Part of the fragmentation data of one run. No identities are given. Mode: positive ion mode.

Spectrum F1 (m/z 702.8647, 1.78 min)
90.9771, 1015 / 158.9641, 1582 / 226.9513, 10000 / 294.9390, 576 / 362.9262, 1910 /
430.9139, 574

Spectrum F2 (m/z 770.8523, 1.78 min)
90.9771, 1140 / 158.9641, 1603 / 226.9513, 10000 / 294.9387, 639 / 362.9262, 2656 /
430.9138, 1245

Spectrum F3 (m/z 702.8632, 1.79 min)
158.9641, 1207 / 226.9513, 10000 / 294.9388, 799 / 362.9261, 3464 / 430.9137, 1639

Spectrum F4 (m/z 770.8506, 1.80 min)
158.9641, 1223 / 226.9512, 10000 / 294.9392, 798 / 362.9260, 4060 / 430.9135, 3157

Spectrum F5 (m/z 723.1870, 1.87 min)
261.0283, 5366 / 279.0376, 2551 / 291.0391, 1278 / 321.0499, 3186 / 351.0611, 1774 /
381.0712, 5322 / 399.0809, 4695 / 441.0911, 10000 / 441.1488, 683 / 453.0930, 550

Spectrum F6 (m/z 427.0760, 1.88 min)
189.0072, 1136 / 201.0068, 1164 / 219.0170, 1039 / 243.0179, 1464 / 261.0280, 10000 /
265.0231, 1782 / 279.0386, 5508 / 291.0385, 1754 / 321.0497, 3613 / 427.0751, 1974

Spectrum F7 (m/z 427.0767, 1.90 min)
189.0072, 1194 / 219.0176, 1514 / 243.0181, 1860 / 261.0279, 10000 / 265.0234, 1373 /
273.0280, 1085 / 279.0386, 6245 / 291.0380, 2141 / 321.0485, 4011 / 427.0757, 2246

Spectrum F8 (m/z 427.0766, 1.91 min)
189.0068, 1320 / 201.0074, 1116 / 219.0182, 983 / 243.0174, 1516 / 261.0280, 10000 /
265.0228, 1427 / 279.0390, 6104 / 291.0375, 1665 / 321.0493, 3892 / 427.0752, 2842

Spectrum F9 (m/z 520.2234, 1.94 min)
160.0756, 10000 / 161.0792, 6406 / 177.1020, 2673 / 178.1052, 2529

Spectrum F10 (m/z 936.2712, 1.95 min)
163.0391, 994 / 179.0706, 1306 / 191.0702, 986 / 316.1170, 1059 / 340.1179, 1000 /
341.1028, 1199 / 358.1282, 10000 / 358.1711, 720 / 476.1347, 1232 / 936.2701, 1866

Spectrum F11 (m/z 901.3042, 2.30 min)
160.0757, 10000 / 177.1023, 2059 / 231.0651, 511 / 273.0756, 1639

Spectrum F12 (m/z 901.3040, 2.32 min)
160.0757, 10000 / 177.1023, 2079 / 231.0646, 423 / 273.0753, 1180 / 275.0560, 420

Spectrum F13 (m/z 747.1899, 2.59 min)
129.1621, 608 / 279.0274, 757 / 297.0383, 867 / 392.8070, 622 / 431.0773, 785 /
449.0850, 858 / 457.1080, 852 / 592.6666, 809 / 595.1434, 1107 / 747.1888, 10000

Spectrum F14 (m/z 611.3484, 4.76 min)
297.0756, 5195 / 327.0862, 5474 / 328.0899, 5547 / 329.0921, 6387 / 353.0917, 7007 /
383.1021, 6797 / 413.1128, 7363 / 431.1236, 10000 / 439.2170, 5791 / 515.2698, 8560

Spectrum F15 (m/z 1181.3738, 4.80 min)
175.0394, 1011 / 207.0652, 10000 / 311.0915, 2196 / 341.1022, 3169 / 353.1230, 6895 /
365.1031, 2644 / 395.1135, 1605 / 407.1136, 1155 / 425.1242, 1332 / 443.1335, 2292

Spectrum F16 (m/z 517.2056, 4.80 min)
59.9445, 490 / 76.9978, 611 / 109.9754, 529 / 175.1484, 1000 / 188.8282, 598 /
211.1691, 1304 / 225.2829, 695 / 261.2932, 696 / 517.2046, 10000

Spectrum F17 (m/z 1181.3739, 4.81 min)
175.0388, 897 / 207.0651, 10000 / 311.0914, 2493 / 341.1020, 3113 / 353.1230, 6299 /
365.1017, 2231 / 395.1112, 1548 / 407.1123, 945 / 425.1239, 1506 / 443.1333, 1625

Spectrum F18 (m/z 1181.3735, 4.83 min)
175.0392, 1177 / 207.0652, 10000 / 311.0907, 2032 / 341.1018, 3264 / 353.1225, 6958 /
365.1015, 2705 / 395.1126, 1301 / 407.1111, 1010 / 425.1211, 1508 / 443.1326, 1572

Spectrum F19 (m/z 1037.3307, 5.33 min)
129.0546, 2524 / 245.0661, 1064 / 311.0909, 5337 / 341.1017, 10000 / 365.1017, 6294 /
389.1016, 892 / 395.1124, 3167 / 407.1130, 2920 / 425.1231, 4077 / 443.1331, 3604

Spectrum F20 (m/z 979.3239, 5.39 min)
177.0546, 10000 / 311.0917, 3096 / 323.1137, 1185 / 341.1022, 5283 / 365.1019, 4216 /
395.1119, 1821 / 407.1125, 1885 / 425.1227, 2239 / 443.1342, 2263 / 519.1861, 4446

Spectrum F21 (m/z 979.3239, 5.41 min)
177.0547, 10000 / 311.0903, 4402 / 323.1149, 1009 / 341.1021, 5166 / 365.1003, 3474 /
395.1130, 1827 / 407.1124, 2347 / 425.1238, 2666 / 443.1335, 2216 / 519.1864, 3914

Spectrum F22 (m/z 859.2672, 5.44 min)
129.0554, 1074 / 167.0703, 8960 / 253.0705, 2793 / 311.0924, 5186 / 341.1020, 10000 /
365.1028, 6919 / 395.1131, 3760 / 407.1122, 2935 / 425.1224, 4260 / 443.1307, 3704

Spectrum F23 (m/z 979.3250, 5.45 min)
177.0546, 10000 / 311.0916, 2961 / 323.1162, 1678 / 341.1018, 4460 / 365.1022, 3704 /
395.1126, 1873 / 407.1124, 1470 / 425.1224, 1906 / 443.1337, 2222 / 519.1859, 3242

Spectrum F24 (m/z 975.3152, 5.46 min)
207.0651, 10000 / 311.0911, 3796 / 341.1018, 9746 / 353.1228, 4248 / 365.1018, 3528 /
377.1021, 1578 / 395.1122, 3118 / 407.1124, 2325 / 425.1230, 2617 / 443.1339, 2532

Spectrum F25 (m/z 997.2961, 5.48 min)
207.0655, 868 / 305.0835, 751 / 333.0732, 571 / 363.0848, 716 / 447.1048, 2384 /
465.1185, 731 / 627.1682, 2247 / 645.1789, 10000 / 746.8167, 623 / 997.2940, 9902

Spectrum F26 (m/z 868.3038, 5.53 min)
177.0544, 4646 / 311.0919, 591 / 341.1020, 10000 / 365.1014, 948 / 389.1003, 507 /
407.1123, 9570 / 425.1266, 552 / 516.6565, 510 / 578.4387, 479 / 704.2328, 1134

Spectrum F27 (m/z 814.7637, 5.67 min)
207.0651, 10000 / 208.0685, 4099 / 311.0911, 2610 / 341.1019, 4434 / 342.1052, 3677 /
353.1230, 5254 / 354.1263, 4016 / 365.1018, 2991 / 366.1052, 3093 / 444.1370, 2644

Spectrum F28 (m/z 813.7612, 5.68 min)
175.0389, 1284 / 207.0651, 10000 / 311.0911, 2866 / 341.1018, 5176 / 353.1229, 6572 /
365.1017, 4084 / 395.1121, 2023 / 407.1126, 1786 / 425.1229, 2534 / 443.1335, 3250

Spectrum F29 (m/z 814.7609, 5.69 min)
207.0652, 10000 / 208.0685, 4021 / 311.0912, 2278 / 341.1018, 4219 / 342.1053, 3567 /
353.1230, 5488 / 354.1263, 4136 / 365.1018, 2876 / 366.1050, 2827 / 444.1370, 2605

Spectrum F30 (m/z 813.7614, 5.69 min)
207.0652, 10000 / 311.0913, 2947 / 341.1020, 5703 / 353.1230, 6641 / 354.1262, 1108 /
365.1019, 4380 / 395.1122, 2146 / 407.1124, 1753 / 425.1228, 2235 / 443.1337, 3259

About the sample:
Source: Anthurium andraeanum
Acquired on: Orbitrap Fusion
Study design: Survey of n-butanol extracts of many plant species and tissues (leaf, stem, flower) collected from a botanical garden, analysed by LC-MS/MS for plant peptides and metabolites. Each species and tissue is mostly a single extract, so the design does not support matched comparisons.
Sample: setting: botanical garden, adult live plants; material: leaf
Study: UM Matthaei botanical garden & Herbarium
